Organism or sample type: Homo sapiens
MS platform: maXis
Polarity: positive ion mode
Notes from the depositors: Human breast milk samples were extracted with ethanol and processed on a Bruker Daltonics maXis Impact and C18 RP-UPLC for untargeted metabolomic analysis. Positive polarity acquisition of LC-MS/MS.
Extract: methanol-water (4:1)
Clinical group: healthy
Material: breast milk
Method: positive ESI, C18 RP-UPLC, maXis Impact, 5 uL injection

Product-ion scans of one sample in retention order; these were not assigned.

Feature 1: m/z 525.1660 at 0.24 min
| peak_mz | Intensity |
| :--- | :--- |
| 174.0438 | 388 |
| 183.0492 | 558 |
| 245.0524 | 439 |
| 255.0729 | 396 |
| 263.0635 | 440 |
| 264.0757 | 691 |
| 305.0714 | 999 |
| 345.0996 | 458 |
| 354.1032 | 500 |
| 365.0949 | 356 |

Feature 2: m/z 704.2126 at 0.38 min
| peak_mz | Intensity |
| :--- | :--- |
| 145.0486 | 45 |
| 163.0596 | 141 |
| 272.0653 | 27 |
| 281.0693 | 21 |
| 325.1126 | 59 |
| 353.0915 | 48 |
| 362.0961 | 343 |
| 363.0987 | 24 |
| 365.1047 | 999 |
| 366.1086 | 65 |

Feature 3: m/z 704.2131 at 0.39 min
| peak_mz | Intensity |
| :--- | :--- |
| 145.0493 | 45 |
| 163.0598 | 135 |
| 272.0638 | 30 |
| 281.0702 | 25 |
| 325.1126 | 61 |
| 353.0907 | 61 |
| 362.0968 | 388 |
| 363.0984 | 37 |
| 365.1052 | 999 |
| 366.1087 | 69 |

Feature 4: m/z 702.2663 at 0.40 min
| peak_mz | Intensity |
| :--- | :--- |
| 145.0494 | 130 |
| 163.0598 | 450 |
| 272.0656 | 64 |
| 281.0707 | 57 |
| 325.1122 | 195 |
| 343.1233 | 49 |
| 353.0905 | 149 |
| 362.0964 | 999 |
| 363.1002 | 69 |
| 365.1057 | 98 |

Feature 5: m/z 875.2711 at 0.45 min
| peak_mz | Intensity |
| :--- | :--- |
| 353.0934 | 48 |
| 362.0965 | 999 |
| 363.0983 | 89 |
| 533.1547 | 110 |
| 533.6542 | 53 |
| 534.1623 | 24 |

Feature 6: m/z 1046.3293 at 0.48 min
| peak_mz | Intensity |
| :--- | :--- |
| 163.0594 | 38 |
| 325.1151 | 46 |
| 343.1240 | 40 |
| 353.0933 | 23 |
| 362.0969 | 999 |
| 363.0999 | 51 |
| 365.1041 | 121 |
| 533.1552 | 434 |
| 533.6562 | 192 |
| 534.1579 | 74 |

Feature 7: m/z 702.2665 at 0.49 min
| peak_mz | Intensity |
| :--- | :--- |
| 145.0497 | 156 |
| 163.0601 | 414 |
| 272.0646 | 110 |
| 281.0708 | 78 |
| 325.1128 | 145 |
| 343.1257 | 50 |
| 353.0922 | 175 |
| 362.0966 | 999 |
| 363.0991 | 51 |
| 365.1040 | 90 |

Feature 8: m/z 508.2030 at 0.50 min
| peak_mz | Intensity |
| :--- | :--- |
| 120.0804 | 999 |
| 121.0856 | 74 |
| 131.0487 | 53 |
| 149.0593 | 84 |
| 163.0650 | 67 |
| 166.0860 | 727 |
| 166.1105 | 53 |
| 167.0878 | 51 |
| 362.0899 | 56 |
| 365.1026 | 135 |

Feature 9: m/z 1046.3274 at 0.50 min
| peak_mz | Intensity |
| :--- | :--- |
| 163.0601 | 48 |
| 325.1111 | 53 |
| 343.1246 | 28 |
| 362.0979 | 999 |
| 363.0990 | 82 |
| 365.1043 | 100 |
| 533.1549 | 515 |
| 533.6561 | 168 |
| 534.1547 | 76 |
| 534.6569 | 32 |

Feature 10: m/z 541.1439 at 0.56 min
| peak_mz | Intensity |
| :--- | :--- |
| 145.0534 | 104 |
| 198.9658 | 157 |
| 216.9781 | 141 |
| 277.0003 | 999 |
| 278.0031 | 157 |
| 289.0031 | 161 |
| 295.0055 | 184 |
| 361.0813 | 140 |
| 379.0322 | 474 |
| 397.0418 | 535 |

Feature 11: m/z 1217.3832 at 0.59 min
| peak_mz | Intensity |
| :--- | :--- |
| 325.1140 | 61 |
| 343.1235 | 119 |
| 362.0970 | 999 |
| 363.1009 | 64 |
| 365.1102 | 104 |
| 533.1552 | 979 |
| 533.6570 | 435 |
| 534.1549 | 147 |
| 704.2057 | 104 |
| 704.7144 | 73 |

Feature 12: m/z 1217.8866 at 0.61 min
| peak_mz | Intensity |
| :--- | :--- |
| 325.1135 | 55 |
| 343.1213 | 66 |
| 362.0972 | 999 |
| 363.0993 | 109 |
| 366.1359 | 57 |
| 533.1547 | 782 |
| 533.6557 | 381 |
| 534.1564 | 123 |
| 704.2220 | 64 |
| 876.2985 | 50 |

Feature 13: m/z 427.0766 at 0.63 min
| peak_mz | Intensity |
| :--- | :--- |
| 140.9871 | 141 |
| 177.0068 | 198 |
| 185.0114 | 157 |
| 189.0071 | 198 |
| 201.0054 | 183 |
| 219.0113 | 149 |
| 237.0284 | 275 |
| 261.0275 | 814 |
| 279.0386 | 999 |
| 321.0463 | 146 |

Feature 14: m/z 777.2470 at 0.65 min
| peak_mz | Intensity |
| :--- | :--- |
| 263.0602 | 105 |
| 272.0669 | 198 |
| 276.9985 | 170 |
| 337.0200 | 146 |
| 362.0946 | 999 |
| 397.0486 | 185 |
| 433.0192 | 179 |
| 434.0247 | 91 |
| 435.1252 | 887 |
| 436.1271 | 77 |

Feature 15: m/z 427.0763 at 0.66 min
| peak_mz | Intensity |
| :--- | :--- |
| 140.9857 | 131 |
| 158.9963 | 131 |
| 170.9972 | 183 |
| 177.0093 | 133 |
| 189.0041 | 287 |
| 219.0167 | 236 |
| 261.0286 | 561 |
| 279.0381 | 999 |
| 321.0489 | 143 |
| 362.0963 | 113 |

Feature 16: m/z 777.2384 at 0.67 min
| peak_mz | Intensity |
| :--- | :--- |
| 277.0005 | 270 |
| 281.0717 | 120 |
| 337.0234 | 273 |
| 362.0946 | 835 |
| 363.0916 | 118 |
| 364.1052 | 122 |
| 433.0229 | 398 |
| 435.0098 | 159 |
| 435.1250 | 999 |
| 436.1299 | 261 |

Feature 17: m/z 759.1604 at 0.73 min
| peak_mz | Intensity |
| :--- | :--- |
| 261.0275 | 426 |
| 273.0297 | 142 |
| 279.0413 | 430 |
| 321.0479 | 900 |
| 417.0475 | 356 |
| 419.0432 | 286 |
| 435.0612 | 567 |
| 483.0990 | 999 |
| 603.1467 | 378 |
| 604.1451 | 152 |

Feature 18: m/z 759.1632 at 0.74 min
| peak_mz | Intensity |
| :--- | :--- |
| 261.0296 | 305 |
| 279.0376 | 677 |
| 321.0471 | 562 |
| 393.0670 | 144 |
| 417.0483 | 325 |
| 435.0585 | 338 |
| 483.1050 | 999 |
| 484.1043 | 351 |
| 603.1469 | 419 |
| 604.1422 | 126 |

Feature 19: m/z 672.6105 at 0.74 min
| peak_mz | Intensity |
| :--- | :--- |
| 182.0345 | 149 |
| 200.0473 | 237 |
| 263.0553 | 257 |
| 272.0660 | 290 |
| 279.0374 | 210 |
| 321.0529 | 216 |
| 344.0897 | 139 |
| 353.0910 | 262 |
| 362.0952 | 999 |
| 363.0961 | 99 |

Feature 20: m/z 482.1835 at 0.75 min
| peak_mz | Intensity |
| :--- | :--- |
| 127.0428 | 93 |
| 140.0682 | 999 |
| 189.0092 | 110 |
| 207.0300 | 82 |
| 234.0042 | 75 |
| 247.0395 | 87 |
| 256.9832 | 80 |
| 261.0274 | 108 |
| 279.0443 | 83 |
| 362.1070 | 75 |

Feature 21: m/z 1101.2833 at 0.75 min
| peak_mz | Intensity |
| :--- | :--- |
| 365.1085 | 120 |
| 417.0483 | 177 |
| 435.0563 | 264 |
| 483.1052 | 494 |
| 603.1442 | 999 |
| 604.1500 | 205 |
| 723.1883 | 145 |
| 759.1596 | 516 |
| 760.1651 | 228 |
| 761.1579 | 290 |

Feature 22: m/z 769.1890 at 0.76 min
| peak_mz | Intensity |
| :--- | :--- |
| 261.0297 | 192 |
| 279.0388 | 342 |
| 321.0486 | 548 |
| 365.1031 | 174 |
| 427.0714 | 162 |
| 483.1024 | 999 |
| 484.1068 | 110 |
| 485.1094 | 134 |
| 603.1458 | 221 |
| 622.0267 | 133 |

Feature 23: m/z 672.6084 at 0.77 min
| peak_mz | Intensity |
| :--- | :--- |
| 191.0380 | 172 |
| 200.0467 | 187 |
| 263.0583 | 215 |
| 272.0634 | 448 |
| 279.0414 | 107 |
| 281.0692 | 172 |
| 344.0875 | 159 |
| 353.0896 | 633 |
| 362.0961 | 999 |
| 381.0789 | 112 |

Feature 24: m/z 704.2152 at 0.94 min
| peak_mz | Intensity |
| :--- | :--- |
| 145.0459 | 23 |
| 163.0594 | 106 |
| 234.0260 | 21 |
| 272.0675 | 28 |
| 325.1121 | 38 |
| 362.0957 | 162 |
| 365.1075 | 999 |
| 366.1060 | 102 |
| 644.0015 | 36 |

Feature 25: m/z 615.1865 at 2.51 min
| peak_mz | Intensity |
| :--- | :--- |
| 105.0323 | 40 |
| 270.9751 | 36 |
| 277.8921 | 35 |
| 301.0683 | 158 |
| 331.1148 | 37 |
| 337.1032 | 999 |
| 338.1083 | 200 |
| 339.1061 | 44 |
| 450.9914 | 46 |
| 467.0248 | 47 |

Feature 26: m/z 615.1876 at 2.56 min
| peak_mz | Intensity |
| :--- | :--- |
| 186.0360 | 22 |
| 275.0835 | 26 |
| 301.0750 | 105 |
| 337.1049 | 999 |
| 338.1060 | 200 |
| 339.1127 | 22 |

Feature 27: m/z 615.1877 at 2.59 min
| peak_mz | Intensity |
| :--- | :--- |
| 301.0707 | 160 |
| 302.0768 | 39 |
| 337.1043 | 999 |
| 338.1061 | 147 |

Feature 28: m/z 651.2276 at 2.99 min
| peak_mz | Intensity |
| :--- | :--- |
| 193.9993 | 61 |
| 337.1048 | 999 |
| 338.1122 | 245 |
| 396.0065 | 101 |
| 405.9120 | 72 |
| 438.4901 | 61 |
| 457.9579 | 70 |
| 481.9120 | 73 |
| 508.9706 | 60 |
| 548.4744 | 60 |

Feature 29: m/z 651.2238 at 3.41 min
| peak_mz | Intensity |
| :--- | :--- |
| 136.0768 | 103 |
| 228.0298 | 90 |
| 230.9585 | 64 |
| 337.1036 | 999 |
| 338.1085 | 127 |
| 349.3959 | 66 |
| 371.1660 | 68 |
| 557.0404 | 101 |
| 590.3204 | 68 |
| 602.0236 | 134 |

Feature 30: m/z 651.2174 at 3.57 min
| peak_mz | Intensity |
| :--- | :--- |
| 260.9743 | 72 |
| 320.0670 | 76 |
| 337.1029 | 999 |
| 338.1071 | 389 |
| 339.1111 | 86 |
| 363.9344 | 67 |
| 374.9681 | 70 |
| 397.0115 | 64 |
| 531.9854 | 64 |
| 602.0166 | 109 |

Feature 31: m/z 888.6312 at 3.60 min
| peak_mz | Intensity |
| :--- | :--- |
| 120.0798 | 172 |
| 129.1016 | 101 |
| 183.1485 | 419 |
| 184.1506 | 91 |
| 189.1199 | 89 |
| 211.1431 | 180 |
| 219.1098 | 146 |
| 286.1748 | 999 |
| 287.1807 | 93 |
| 598.8478 | 90 |

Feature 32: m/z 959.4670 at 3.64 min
| peak_mz | Intensity |
| :--- | :--- |
| 143.1200 | 58 |
| 183.1500 | 148 |
| 189.1247 | 90 |
| 211.1474 | 152 |
| 286.1743 | 999 |
| 287.1786 | 117 |
| 385.2542 | 56 |
| 710.3041 | 38 |
| 827.0302 | 41 |
| 858.9164 | 54 |

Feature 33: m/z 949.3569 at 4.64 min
| peak_mz | Intensity |
| :--- | :--- |
| 183.1488 | 999 |
| 185.1639 | 587 |
| 205.1183 | 280 |
| 211.1436 | 396 |
| 213.1575 | 446 |
| 226.1201 | 585 |
| 310.2107 | 395 |
| 354.1807 | 318 |
| 453.2430 | 389 |
| 552.3138 | 539 |

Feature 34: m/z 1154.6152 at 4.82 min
| peak_mz | Intensity |
| :--- | :--- |
| 183.1491 | 406 |
| 226.1191 | 999 |
| 268.1629 | 483 |
| 318.1438 | 410 |
| 340.1612 | 468 |
| 410.2414 | 697 |
| 473.2381 | 505 |
| 480.3211 | 387 |
| 584.3057 | 668 |
| 889.5533 | 383 |

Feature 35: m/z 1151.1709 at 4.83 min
| peak_mz | Intensity |
| :--- | :--- |
| 183.1496 | 307 |
| 226.1183 | 999 |
| 245.1266 | 330 |
| 268.1670 | 297 |
| 282.1815 | 277 |
| 367.2331 | 270 |
| 410.2382 | 394 |
| 473.2356 | 319 |
| 566.3287 | 347 |
| 584.3064 | 369 |

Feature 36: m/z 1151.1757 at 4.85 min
| peak_mz | Intensity |
| :--- | :--- |
| 183.1477 | 552 |
| 211.1453 | 666 |
| 226.1196 | 999 |
| 268.1649 | 527 |
| 367.2346 | 453 |
| 410.2395 | 575 |
| 453.2465 | 383 |
| 473.2395 | 549 |
| 584.3105 | 628 |
| 584.8074 | 426 |

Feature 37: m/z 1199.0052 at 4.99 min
| peak_mz | Intensity |
| :--- | :--- |
| 183.1491 | 354 |
| 226.1202 | 852 |
| 436.2562 | 538 |
| 440.2424 | 256 |
| 511.2918 | 316 |
| 624.3716 | 418 |
| 687.3840 | 999 |
| 687.8835 | 543 |
| 688.3862 | 419 |
| 1059.6180 | 263 |

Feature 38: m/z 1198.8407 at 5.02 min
| peak_mz | Intensity |
| :--- | :--- |
| 183.1471 | 600 |
| 211.1435 | 446 |
| 226.1186 | 999 |
| 436.2562 | 409 |
| 469.2805 | 306 |
| 511.2864 | 334 |
| 624.3677 | 370 |
| 687.3768 | 623 |
| 687.8794 | 480 |
| 1059.6161 | 314 |

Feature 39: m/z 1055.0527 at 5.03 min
| peak_mz | Intensity |
| :--- | :--- |
| 138.0534 | 354 |
| 183.1492 | 609 |
| 211.1437 | 309 |
| 226.1183 | 999 |
| 260.1060 | 240 |
| 323.1695 | 460 |
| 327.1631 | 240 |
| 436.2563 | 405 |
| 511.2866 | 250 |
| 624.3742 | 267 |

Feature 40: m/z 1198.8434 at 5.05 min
| peak_mz | Intensity |
| :--- | :--- |
| 183.1472 | 454 |
| 211.1440 | 198 |
| 226.1176 | 999 |
| 436.2523 | 282 |
| 437.2554 | 169 |
| 511.2878 | 240 |
| 624.3660 | 181 |
| 640.3770 | 190 |
| 687.3784 | 238 |
| 687.8795 | 184 |

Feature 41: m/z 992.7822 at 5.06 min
| peak_mz | Intensity |
| :--- | :--- |
| 110.0717 | 210 |
| 183.1492 | 504 |
| 211.1431 | 429 |
| 226.1182 | 999 |
| 323.1713 | 210 |
| 436.2572 | 207 |
| 511.2882 | 196 |
| 598.3053 | 210 |
| 624.3657 | 221 |
| 640.3822 | 307 |

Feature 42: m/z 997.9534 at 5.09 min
| peak_mz | Intensity |
| :--- | :--- |
| 183.1506 | 410 |
| 198.1237 | 239 |
| 211.1442 | 583 |
| 226.1182 | 999 |
| 323.1695 | 446 |
| 436.2525 | 242 |
| 511.2840 | 258 |
| 598.2955 | 222 |
| 624.3698 | 244 |
| 640.3715 | 228 |

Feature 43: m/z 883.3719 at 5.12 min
| peak_mz | Intensity |
| :--- | :--- |
| 183.1495 | 406 |
| 198.1199 | 230 |
| 211.1427 | 538 |
| 226.1180 | 999 |
| 226.1564 | 244 |
| 227.1186 | 260 |
| 245.1283 | 233 |
| 323.1683 | 346 |
| 327.1639 | 330 |
| 640.8755 | 229 |

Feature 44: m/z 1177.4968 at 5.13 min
| peak_mz | Intensity |
| :--- | :--- |
| 183.1478 | 240 |
| 211.1428 | 247 |
| 226.1185 | 999 |
| 323.1717 | 194 |
| 341.1797 | 317 |
| 342.1840 | 183 |
| 388.1645 | 180 |
| 436.2603 | 221 |
| 511.2811 | 292 |
| 624.3636 | 217 |

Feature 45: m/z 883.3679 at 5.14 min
| peak_mz | Intensity |
| :--- | :--- |
| 115.0851 | 220 |
| 183.1486 | 437 |
| 198.1204 | 242 |
| 211.1441 | 356 |
| 226.1180 | 999 |
| 227.1192 | 201 |
| 324.2317 | 146 |
| 341.1829 | 218 |
| 436.2565 | 192 |
| 533.3027 | 135 |

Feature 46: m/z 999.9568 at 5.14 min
| peak_mz | Intensity |
| :--- | :--- |
| 183.1496 | 675 |
| 198.1242 | 283 |
| 211.1432 | 699 |
| 226.1192 | 999 |
| 323.1750 | 411 |
| 354.1736 | 389 |
| 436.2584 | 366 |
| 511.2889 | 286 |
| 598.3077 | 310 |
| 624.3698 | 361 |

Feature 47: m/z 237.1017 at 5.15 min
| peak_mz | Intensity |
| :--- | :--- |
| 110.9747 | 43 |
| 112.9858 | 40 |
| 167.0181 | 42 |
| 178.1177 | 38 |
| 183.0673 | 93 |
| 192.8955 | 47 |
| 201.0809 | 137 |
| 219.0894 | 145 |
| 220.1006 | 57 |
| 237.0999 | 999 |

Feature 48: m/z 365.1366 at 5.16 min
| peak_mz | Intensity |
| :--- | :--- |
| 105.0382 | 55 |
| 166.9760 | 63 |
| 201.0759 | 104 |
| 219.0896 | 190 |
| 224.2429 | 53 |
| 237.1011 | 999 |
| 238.1044 | 117 |
| 255.1119 | 180 |
| 286.9439 | 55 |
| 322.3765 | 56 |

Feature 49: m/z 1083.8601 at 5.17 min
| peak_mz | Intensity |
| :--- | :--- |
| 183.1473 | 499 |
| 211.1438 | 821 |
| 226.1170 | 999 |
| 268.1254 | 311 |
| 323.1754 | 411 |
| 436.2555 | 373 |
| 453.2440 | 257 |
| 470.2433 | 389 |
| 511.2923 | 284 |
| 624.3697 | 263 |

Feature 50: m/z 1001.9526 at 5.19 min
| peak_mz | Intensity |
| :--- | :--- |
| 183.1485 | 656 |
| 211.1439 | 260 |
| 226.1186 | 999 |
| 286.1373 | 295 |
| 323.1693 | 281 |
| 327.1637 | 195 |
| 354.1775 | 166 |
| 453.2479 | 193 |
| 511.2852 | 211 |
| 624.3703 | 156 |

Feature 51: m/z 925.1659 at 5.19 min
| peak_mz | Intensity |
| :--- | :--- |
| 183.1465 | 397 |
| 211.1425 | 445 |
| 226.1173 | 999 |
| 261.1251 | 281 |
| 323.1687 | 458 |
| 327.1670 | 273 |
| 507.2276 | 269 |
| 511.2852 | 266 |
| 922.0117 | 644 |
| 922.9984 | 340 |

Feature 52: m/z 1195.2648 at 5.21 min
| peak_mz | Intensity |
| :--- | :--- |
| 183.1492 | 526 |
| 211.1454 | 679 |
| 226.1182 | 999 |
| 268.1314 | 696 |
| 286.1377 | 496 |
| 323.1724 | 428 |
| 381.2124 | 570 |
| 399.2226 | 512 |
| 436.2500 | 572 |
| 1143.6454 | 349 |

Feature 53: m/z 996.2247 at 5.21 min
| peak_mz | Intensity |
| :--- | :--- |
| 183.1498 | 351 |
| 211.1434 | 512 |
| 226.1177 | 999 |
| 226.1555 | 257 |
| 268.1304 | 409 |
| 323.1772 | 478 |
| 354.1783 | 258 |
| 381.2173 | 421 |
| 436.2611 | 251 |
| 624.3743 | 322 |

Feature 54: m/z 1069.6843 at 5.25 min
| peak_mz | Intensity |
| :--- | :--- |
| 183.1520 | 219 |
| 211.1434 | 489 |
| 226.1200 | 999 |
| 323.1704 | 279 |
| 327.1679 | 265 |
| 354.1729 | 295 |
| 436.2569 | 408 |
| 470.2534 | 312 |
| 511.2876 | 360 |
| 624.3709 | 390 |

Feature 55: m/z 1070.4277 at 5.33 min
| peak_mz | Intensity |
| :--- | :--- |
| 183.1483 | 362 |
| 211.1407 | 372 |
| 226.1188 | 999 |
| 251.1451 | 231 |
| 323.1696 | 348 |
| 327.1667 | 262 |
| 436.2529 | 398 |
| 453.2487 | 296 |
| 640.3836 | 243 |
| 753.4315 | 246 |

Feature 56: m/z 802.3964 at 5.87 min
| peak_mz | Intensity |
| :--- | :--- |
| 142.0447 | 55 |
| 220.0378 | 355 |
| 221.0379 | 52 |
| 250.0452 | 55 |
| 337.2733 | 999 |
| 338.2751 | 301 |
| 339.2845 | 62 |
| 448.1350 | 57 |
| 466.1305 | 77 |
| 556.3141 | 65 |

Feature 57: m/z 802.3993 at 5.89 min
| peak_mz | Intensity |
| :--- | :--- |
| 96.0473 | 46 |
| 121.0292 | 44 |
| 184.0758 | 68 |
| 220.0375 | 212 |
| 221.0414 | 46 |
| 250.0461 | 49 |
| 337.2740 | 999 |
| 338.2769 | 179 |
| 369.1599 | 44 |
| 556.2969 | 77 |

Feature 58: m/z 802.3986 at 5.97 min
| peak_mz | Intensity |
| :--- | :--- |
| 122.0578 | 91 |
| 152.0716 | 113 |
| 220.0381 | 104 |
| 337.2733 | 999 |
| 338.2769 | 242 |
| 538.2950 | 246 |
| 556.3022 | 861 |
| 557.3041 | 195 |
| 586.3184 | 93 |
| 604.3232 | 109 |

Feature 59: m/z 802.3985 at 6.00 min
| peak_mz | Intensity |
| :--- | :--- |
| 140.0699 | 127 |
| 152.0706 | 197 |
| 337.2751 | 999 |
| 338.2780 | 228 |
| 538.2927 | 176 |
| 539.2986 | 143 |
| 556.3027 | 918 |
| 557.3079 | 258 |
| 586.3293 | 158 |
| 604.3223 | 132 |

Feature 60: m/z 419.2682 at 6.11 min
| peak_mz | Intensity |
| :--- | :--- |
| 211.0990 | 99 |
| 229.1107 | 175 |
| 247.1216 | 572 |
| 248.1260 | 57 |
| 265.1325 | 999 |
| 266.1339 | 108 |
| 283.1415 | 111 |
| 419.2673 | 25 |
